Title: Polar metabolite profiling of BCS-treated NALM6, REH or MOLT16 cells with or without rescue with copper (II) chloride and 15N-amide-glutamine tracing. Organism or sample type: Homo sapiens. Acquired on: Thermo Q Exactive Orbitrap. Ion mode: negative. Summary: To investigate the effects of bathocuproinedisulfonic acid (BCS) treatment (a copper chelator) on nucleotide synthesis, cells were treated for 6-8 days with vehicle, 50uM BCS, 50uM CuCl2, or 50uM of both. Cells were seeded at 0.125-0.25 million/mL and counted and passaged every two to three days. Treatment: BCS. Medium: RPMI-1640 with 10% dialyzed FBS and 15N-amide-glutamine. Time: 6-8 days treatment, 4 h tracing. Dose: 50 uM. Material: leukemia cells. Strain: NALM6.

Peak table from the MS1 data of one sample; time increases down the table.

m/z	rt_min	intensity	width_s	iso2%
317.016	11.39	2.8e5	12	-
207.007	11.39	1.8e5	7	-
261.949	11.41	1.7e6	15	-
201.053	11.41	6.5e5	13	-
155.002	11.41	3.2e5	7	-
185.113	11.41	2.2e5	467	-
465.089	11.41	1.8e5	9	-
263.945	11.41	1.6e5	16	-
134.990	11.44	5.1e5	16	-
135.039	11.44	3.7e5	12	-
373.101	11.44	2.1e5	11	-
470.061	11.46	1.0e6	13	-
341.073	11.46	6.9e5	13	-
127.005	11.46	1.5e6	15	-
115.078	11.46	2.7e5	516	-
144.032	11.46	2.0e5	52	-
197.978	11.46	1.6e5	13	-
198.987	11.46	1.6e5	28	-
257.982	11.48	1.4e6	3	19
391.033	11.48	6.1e5	16	-
602.988	11.48	4.4e5	3	-
468.066	11.48	1.7e5	12	-
678.083	11.48	2.7e5	12	15
232.028	11.48	2.2e5	33	-
471.065	11.48	2.0e5	14	-
73.030	11.48	1.6e5	160	-
421.043	11.51	9.0e5	27	-
206.032	11.51	8.4e5	22	-
237.026	11.51	4.3e5	27	-
184.987	11.53	5.7e5	16	-
135.024	11.53	2.2e5	4	-
127.005	11.56	1.5e6	65	-
235.047	11.56	2.5e5	14	-
319.012	11.56	1.8e5	12	-
334.011	11.58	1.2e6	13	-
403.032	11.58	4.5e5	21	-
135.026	11.58	5.4e5	10	-
263.022	11.58	3.1e5	12	-
245.031	11.58	1.9e5	6	-
451.074	11.58	1.8e5	18	-
421.056	11.58	1.7e5	18	-
368.977	11.58	1.5e5	13	-
404.028	11.61	1.8e6	21	-
99.009	11.61	9.1e5	7	-
149.011	11.61	6.7e5	13	-
239.005	11.61	2.6e5	31	-
365.017	11.61	1.8e5	12	-
135.027	11.63	4.4e5	9	-
334.023	11.63	2.9e5	13	-
128.001	11.66	2.1e6	49	-
88.988	11.66	1.8e6	15	-
214.018	11.66	4.4e5	40	-
359.074	11.66	2.6e5	12	-
293.051	11.66	2.4e5	29	-
265.057	11.66	2.1e5	12	-
78.959	11.66	1.7e5	6	-
134.990	11.68	2.8e5	13	-
343.031	11.68	1.7e5	20	-
197.978	11.68	1.6e5	21	-
335.043	11.70	6.4e5	19	-
188.021	11.71	7.3e5	66	-
88.004	11.71	3.1e5	152	-
365.036	11.71	2.9e5	21	-
371.539	11.71	2.7e5	11	-
179.021	11.71	1.7e5	15	-
334.047	11.71	1.5e5	13	-
337.023	11.73	5.3e5	10	-
95.980	11.73	4.0e5	122	-
155.002	11.73	3.7e5	16	-
348.058	11.73	3.3e5	15	-
440.999	11.73	2.4e5	10	-
126.021	11.73	2.3e5	86	-
333.047	11.73	1.8e5	18	-
450.090	11.73	1.8e5	15	-
441.070	11.75	4.1e5	13	-
165.034	11.76	3.8e5	7	-
367.051	11.76	3.3e5	12	-
146.019	11.76	3.0e5	42	-
407.048	11.76	1.7e5	14	-
313.005	11.78	2.2e6	39	-
439.035	11.78	8.1e5	12	-
424.043	11.78	2.7e6	12	-
87.009	11.78	1.6e6	6	-
417.053	11.78	6.2e5	12	-
744.086	11.78	3.3e5	15	-
135.037	11.78	3.2e5	9	-
405.048	11.78	2.7e5	16	-
209.040	11.78	2.2e5	15	-
168.982	11.78	2.0e5	12	-
323.061	11.78	1.6e5	12	-
339.058	11.78	1.6e5	24	-
197.996	11.78	1.5e5	16	-
362.085	11.80	5.4e5	13	-
408.048	11.80	2.0e5	37	-
423.059	11.81	5.4e5	16	-
397.061	11.81	2.3e5	10	-
449.037	11.81	2.1e5	12	-
285.026	11.81	2.0e5	15	-
671.056	11.81	1.9e5	9	-
353.054	11.81	1.8e5	12	-
383.065	11.81	1.8e5	10	-
267.036	11.83	9.8e5	13	-
441.051	11.83	1.8e6	12	-
100.989	11.83	1.6e6	15	-
406.044	11.83	8.9e5	16	-
312.008	11.83	5.9e5	38	-
673.071	11.83	2.9e5	10	-
408.060	11.83	2.1e5	21	-
381.079	11.83	1.9e5	24	-
393.049	11.83	1.9e5	22	-
197.979	11.83	1.5e5	15	-
485.060	11.85	1.6e5	10	-
424.055	11.86	1.5e6	19	-
409.100	11.86	8.6e5	21	-
443.014	11.86	4.9e5	12	-
611.146	11.86	3.3e5	16	-
279.036	11.86	2.2e5	12	-
419.069	11.86	2.2e5	12	-
140.982	11.86	1.9e5	15	-
314.007	11.86	1.8e5	15	-
397.044	11.86	1.7e5	16	-
81.046	11.86	1.6e5	103	-
131.037	11.86	1.6e5	41	-
242.032	11.88	5.4e5	15	-
457.025	11.88	1.6e5	13	-
617.154	11.88	8.2e5	13	-
322.972	11.88	4.2e5	12	-
340.982	11.88	3.5e5	12	-
304.000	11.88	3.0e5	12	-
442.054	11.88	2.8e5	12	-
308.073	11.88	2.5e5	13	-
345.058	11.88	2.1e5	22	-
165.097	11.88	2.1e5	15	-
165.032	11.88	1.9e5	15	-
324.058	11.88	1.8e5	15	-
336.058	11.90	7.6e5	16	-
304.996	11.91	1.2e6	10	-
263.022	11.91	5.7e5	9	-
235.028	11.91	4.3e5	18	-
369.061	11.93	1.8e5	20	-
273.007	11.93	1.6e5	12	-
306.016	11.93	1.8e6	11	-
364.053	11.93	8.9e5	14	5
201.053	11.93	4.9e5	18	-
305.063	11.93	3.8e5	13	-
588.076	11.93	3.7e5	15	-
132.997	11.93	3.5e5	14	-
453.090	11.93	3.0e5	25	-
233.012	11.93	2.9e5	13	-
245.012	11.93	2.8e5	9	-
277.018	11.93	2.8e5	14	-
418.960	11.93	2.5e5	12	-
161.028	11.93	2.4e5	10	-
222.937	11.93	1.8e5	12	-
197.997	11.93	1.6e5	14	-
148.956	11.96	1.5e6	12	-
298.917	11.96	1.4e6	10	-
88.966	11.96	2.9e5	15	-
219.176	11.96	2.5e5	127	-
128.970	11.96	2.5e5	17	-
289.002	11.96	2.2e5	13	-
186.966	11.96	2.2e5	15	-
202.943	11.96	2.0e5	12	-
225.539	11.96	1.9e5	12	-
221.939	11.96	1.9e5	11	-
321.008	11.98	6.2e5	14	-
90.992	11.98	5.0e5	14	-
290.948	11.98	2.2e5	11	-
199.172	11.98	2.2e5	466	-
204.981	11.98	2.0e5	12	-
432.986	11.98	1.5e5	12	-
452.083	12.00	4.5e5	15	-
296.026	12.01	7.8e5	21	-
200.966	12.01	4.3e5	15	-
110.972	12.01	4.0e5	18	-
265.021	12.01	2.8e5	26	-
215.057	12.01	2.5e5	15	-
304.012	12.01	2.1e5	12	-
292.068	12.01	2.0e5	21	-
72.993	12.01	1.8e5	11	-
278.016	12.03	6.0e5	20	-
270.940	12.03	1.8e5	17	-
210.973	12.03	7.7e5	14	-
209.977	12.03	2.2e5	15	-
203.021	12.03	1.8e5	20	-
269.015	12.03	1.8e5	30	-
309.047	12.03	1.7e5	24	-
197.978	12.03	1.7e5	15	-
335.063	12.06	9.8e5	76	-
288.950	12.06	6.8e5	15	-
673.156	12.06	4.3e5	16	-
72.993	12.08	2.5e5	24	-
287.954	12.08	2.0e5	15	-
261.073	12.08	2.0e5	12	-
88.992	12.08	1.8e5	17	-
275.019	12.13	1.8e5	12	-
80.965	12.13	1.0e6	98	-
409.044	12.13	7.6e5	38	-
99.009	12.16	8.7e5	190	-
272.042	12.16	2.0e5	15	-
403.992	12.16	1.8e5	18	-
390.982	12.18	5.7e5	41	8
96.960	12.18	2.3e6	14	-
483.959	12.18	1.4e6	18	-
235.010	12.18	7.8e5	14	-
442.018	12.18	5.0e5	20	-
118.944	12.18	2.9e5	14	-
320.063	12.18	2.8e5	21	-
216.910	12.18	2.3e5	11	-
251.963	12.18	2.2e5	13	-
304.983	12.18	2.2e5	11	-
485.072	12.18	2.0e5	18	-
303.036	12.18	1.5e5	21	-
482.962	12.20	1.3e6	18	-
231.016	12.20	3.5e5	15	-
252.461	12.20	1.9e5	17	-
504.931	12.21	2.5e5	18	-
78.959	12.21	1.8e5	32	-
174.042	12.23	2.2e5	14	-
351.038	12.23	1.9e5	14	-
133.016	12.26	1.3e6	14	-
96.970	12.26	8.5e5	21	-
505.928	12.26	2.9e5	18	-
316.032	12.26	2.1e5	15	-
473.975	12.26	1.7e5	15	-
305.063	12.26	1.6e5	15	-
440.050	12.26	1.5e5	9	-
391.034	12.28	2.4e5	24	-
145.016	12.29	2.6e6	41	-
186.006	12.29	4.1e5	17	-
142.016	12.29	2.0e5	30	-
458.938	12.29	1.7e5	9	-
290.968	12.31	1.3e6	14	3
365.037	12.31	2.4e5	16	-
216.016	12.31	7.9e5	18	-
125.026	12.31	2.8e5	23	-
318.047	12.31	2.5e5	18	-
197.978	12.31	2.3e5	15	-
294.994	12.31	1.6e5	20	-
96.970	12.34	9.9e5	9	-
198.004	12.34	6.7e5	50	-
124.018	12.34	5.0e5	15	-
123.011	12.34	3.3e5	18	-
78.959	12.34	2.8e5	21	-
211.002	12.34	2.0e5	18	-
168.992	12.36	6.9e5	18	-
360.972	12.36	6.8e5	21	-
244.047	12.36	4.1e5	13	-
101.025	12.39	1.1e6	100	-
310.989	12.39	5.0e5	14	-
259.023	12.39	2.8e5	15	-
163.026	12.41	2.8e6	17	-
604.071	12.43	3.3e5	13	6
426.071	12.44	2.9e5	27	-
388.967	12.46	2.7e5	14	-
481.978	12.49	5.1e5	17	-
198.987	12.49	2.5e5	32	-
277.057	12.49	1.8e5	21	-
369.000	12.51	2.4e5	18	-
201.041	12.54	2.4e5	17	-
333.047	12.54	1.9e5	27	-
382.064	12.56	3.5e5	15	-
421.064	12.58	3.1e5	17	-
337.042	12.59	3.7e5	29	-
449.059	12.59	2.3e5	15	-
381.049	12.61	2.6e6	12	3
197.977	12.61	7.4e5	11	-
363.038	12.61	7.3e5	18	-
247.010	12.61	5.0e5	13	-
184.026	12.61	2.1e5	14	-
274.058	12.61	1.8e5	19	-
380.053	12.64	7.7e5	12	-
140.037	12.64	3.1e5	21	-
154.986	12.64	2.4e5	6	-
362.043	12.64	2.2e5	13	-
291.036	12.64	1.9e5	22	-
80.965	12.66	1.2e6	24	-
108.005	12.66	1.1e6	8	-
286.069	12.66	1.0e6	12	-
326.061	12.66	4.4e5	11	-
305.076	12.66	2.9e5	11	-
153.991	12.66	2.8e5	6	-
130.034	12.66	1.9e5	11	-
243.063	12.66	1.6e5	14	-
360.058	12.68	2.5e5	15	-
359.026	12.69	2.8e5	14	-
123.996	12.69	2.5e5	6	-
166.016	12.69	2.5e5	26	-
116.985	12.71	2.3e6	23	-
197.997	12.71	2.1e6	15	-
219.969	12.71	8.9e5	20	-
198.064	12.71	7.1e5	8	-
319.031	12.71	6.6e5	17	-
98.490	12.71	6.5e5	15	-
154.005	12.71	5.5e5	15	-
197.974	12.71	2.9e5	12	-
167.990	12.71	2.6e5	17	-
330.047	12.71	2.1e5	9	-
151.995	12.74	1.1e6	18	-
197.914	12.74	9.6e5	17	-
135.988	12.74	8.3e5	18	-
154.998	12.74	3.9e5	15	-
351.058	12.74	1.7e5	24	-
214.986	12.74	1.6e5	18	-
173.010	12.76	2.6e6	15	-
110.993	12.76	2.6e6	17	-
136.996	12.76	8.8e5	17	-
124.996	12.76	8.4e5	17	-
168.985	12.76	7.8e5	18	-
138.988	12.76	7.3e5	21	-
418.963	12.76	6.8e5	12	-
154.986	12.76	4.3e5	12	-
125.008	12.76	3.2e5	15	-
458.903	12.76	2.4e5	25	-
164.019	12.76	1.9e5	18	-
422.088	12.76	1.9e5	14	-
96.004	12.76	1.8e5	9	-
124.988	12.76	1.8e5	14	-
235.943	12.76	1.6e5	14	-
339.058	12.76	1.6e5	14	-
109.042	12.76	1.6e5	79	-
233.156	12.76	1.6e5	47	-
197.978	12.79	1.9e6	14	-
197.980	12.79	1.8e6	12	-
127.005	12.79	8.5e5	36	-
198.060	12.79	8.1e5	11	-
107.993	12.79	6.1e5	17	-
123.996	12.79	3.4e5	9	-
154.049	12.79	2.5e5	15	-
131.000	12.79	2.0e5	59	-
103.004	12.79	1.7e5	17	-
154.995	12.79	1.7e5	21	-
99.020	12.79	1.6e5	59	-
213.983	12.81	1.8e6	23	-
138.021	12.81	1.1e6	36	-
169.993	12.81	9.1e5	32	-
112.990	12.81	4.9e5	5	-
108.994	12.81	3.9e5	17	-
378.049	12.81	3.6e5	18	-
251.042	12.81	2.6e5	12	-
139.995	12.81	2.5e5	18	-
229.977	12.81	2.2e5	15	-
226.019	12.81	1.6e5	12	-
461.058	12.83	9.6e5	16	5
197.998	12.84	1.5e6	11	-
349.042	12.84	3.1e5	17	-
259.962	12.84	1.9e5	20	-
213.080	12.86	1.7e5	460	-
259.046	12.89	2.2e5	12	-
197.980	12.91	7.4e5	6	-
337.960	12.91	2.3e5	12	-
87.009	12.94	5.0e5	6	-
172.027	12.94	2.2e5	35	-
238.968	12.94	1.6e5	19	-
96.970	12.97	5.3e5	6	-
134.995	12.97	2.9e5	21	-
112.990	12.99	4.8e5	125	-
256.956	13.01	1.1e6	23	-
427.054	13.02	8.4e5	23	7
117.988	13.02	7.6e5	11	-
426.058	13.04	1.8e5	29	-
116.980	13.04	1.7e5	11	-
87.009	13.07	5.9e5	8	-
138.966	13.07	5.0e5	26	-
118.989	13.07	2.7e5	24	-
337.042	13.09	7.9e5	17	-
117.988	13.09	7.7e5	15	-
116.989	13.12	1.7e5	23	-
546.944	13.12	1.7e5	20	-
521.985	13.14	2.2e6	18	-
116.001	13.14	1.7e5	53	-
442.018	13.17	2.2e5	21	-
178.959	13.17	1.8e5	29	-
522.983	13.19	5.7e5	18	88
271.473	13.19	2.9e5	20	-
543.952	13.19	6.4e5	20	-
361.042	13.24	2.4e6	18	3
135.032	13.24	8.3e5	78	-
141.021	13.24	3.5e5	21	-
409.044	13.24	2.6e5	29	-
138.021	13.27	8.6e5	9	-
345.058	13.30	5.7e5	14	-
219.016	13.32	5.3e5	15	-
312.037	13.32	3.7e5	18	-
349.042	13.37	6.1e5	17	-
289.021	13.40	1.9e5	17	-
231.016	13.42	2.1e5	15	-
455.061	13.42	1.8e5	14	-
245.031	13.45	2.8e5	14	-
129.021	13.47	1.3e6	187	-
159.031	13.47	1.7e5	18	-
198.005	13.55	9.4e5	57	-
205.000	13.55	1.6e5	17	-
259.010	13.58	2.2e5	15	-
87.009	13.60	5.4e5	235	-
337.042	13.62	8.0e5	26	3
229.960	13.63	3.5e5	21	-
215.998	13.68	1.5e5	18	-
145.016	13.73	1.6e6	148	-
313.005	13.73	3.6e5	63	-
